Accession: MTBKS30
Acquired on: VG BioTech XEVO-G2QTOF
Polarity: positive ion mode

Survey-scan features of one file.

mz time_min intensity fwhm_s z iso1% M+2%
383.928 0.72 1.2e3 3 - - -
129.020 0.73 2.9e3 4 - - -
639.890 0.73 8.8e2 1 - - -
226.987 0.73 8.5e2 2 - - -
114.987 0.73 3.2e3 4 - - -
94.045 0.73 1.1e3 4 - - -
241.999 0.73 1.0e3 3 - - -
110.008 0.73 3.7e4 4 - - -
268.947 0.73 1.9e3 4 - - -
225.987 0.73 4.3e3 4 - - -
382.926 0.73 2.0e3 3 - - -
184.960 0.73 1.5e3 3 1 13 -
183.963 0.73 1.5e3 3 - - -
128.019 0.74 1.6e4 4 - - -
223.989 0.74 1.3e4 4 - - -
202.971 0.74 4.2e3 4 - - -
201.974 0.74 4.1e3 3 - - -
224.990 0.74 4.0e3 4 - - -
270.946 0.74 1.1e3 4 1 31 -
200.973 0.74 1.4e4 4 - - -
111.009 0.74 6.3e3 4 - - -
112.006 0.74 6.0e3 4 1 6 -
156.014 0.74 2.0e3 4 - - -
640.884 0.74 1.3e3 2 - - -
641.884 0.74 9.2e2 2 - - -
410.923 0.74 1.0e3 2 - - -
638.878 0.74 9.8e2 2 - - -
151.035 0.74 1.2e4 4 1 20 17
105.003 0.74 1.9e3 4 - - -
269.949 0.74 9.6e2 1 - - -
286.959 0.74 8.2e2 3 - - -
182.961 0.74 5.0e3 3 - - -
132.998 0.74 4.2e3 4 - - -
218.984 0.74 1.4e3 3 - - -
86.992 0.75 2.7e3 4 - - -
384.926 0.75 1.3e3 3 1 41 -
130.017 0.75 2.7e3 4 1 10 -
146.165 0.78 8.2e2 1 - - -
518.805 0.78 9.9e2 1 - - -
350.885 0.78 8.2e2 1 - - -
236.905 0.78 2.1e3 1 1 14 28
320.866 0.78 9.2e3 1 1 16 37
404.827 0.79 1.4e3 1 - - -
488.788 0.79 2.0e3 1 1 25 47
626.703 0.80 1.1e3 0 1 10 -
1132.461 0.80 1.1e3 1 - - -
880.579 0.81 1.4e3 2 - - -
543.738 0.81 9.5e2 1 - - -
1005.522 0.81 1.2e3 2 - - -
546.728 0.81 1.6e3 2 - - -
626.694 0.81 2.8e3 2 1 10 57
1048.499 0.81 1.6e3 2 - - -
374.800 0.81 1.3e3 1 - - -
1216.423 0.81 1.1e3 1 1 44 57
460.768 0.81 6.5e3 2 - - -
878.577 0.81 1.8e3 2 - - -
794.614 0.81 1.7e3 2 - - -
963.536 0.81 1.3e3 1 - - -
796.615 0.81 1.2e3 2 - - -
1300.381 0.81 1.2e3 1 - - -
965.534 0.81 8.7e2 2 1 84 -
458.770 0.82 1.4e4 2 - - -
712.655 0.82 1.4e3 2 1 9 -
1046.501 0.82 1.3e3 1 1 81 -
1005.506 0.82 9.2e2 1 - - -
1090.479 0.82 7.9e2 1 1 69 36
542.732 0.82 1.6e4 3 1 6 53
1048.478 0.82 9.8e2 1 - - -
376.809 0.82 9.0e2 2 - - -
962.550 0.82 1.3e3 1 - - -
1132.453 0.82 1.0e3 1 - - -
1006.530 0.82 8.0e2 1 - - -
290.847 0.82 4.4e4 3 1 3 30
206.885 0.82 3.5e4 3 1 3 23
122.924 0.82 2.3e4 3 1 1 14
374.809 0.82 2.2e3 1 - - -
710.657 0.82 2.0e3 2 - - -
294.844 0.82 1.7e3 2 - - -
1218.403 0.82 8.7e2 1 1 20 -
546.719 0.82 1.3e3 1 - - -
1046.490 0.82 9.0e2 1 - - -
380.758 0.83 8.9e2 1 - - -
716.612 0.83 1.1e3 1 - - -
571.758 0.83 1.5e3 1 - - -
349.883 0.83 9.4e2 1 - - -
573.758 0.84 8.6e2 1 - - -
235.912 0.84 2.9e3 1 - - -
487.795 0.84 1.6e3 2 - - -
321.871 0.84 1.2e3 1 - - -
632.652 0.84 1.2e3 1 - - -
382.763 0.84 7.8e2 1 - - -
464.731 0.84 1.1e3 1 - - -
548.687 0.84 8.4e2 1 - - -
319.873 0.84 4.0e3 1 - - -
380.770 0.84 1.5e3 1 - - -
296.806 0.84 1.4e3 1 - - -
280.817 0.84 9.9e2 1 - - -
151.951 0.84 5.2e3 1 - - -
265.923 0.84 9.2e2 1 - - -
532.705 0.84 9.1e2 1 - - -
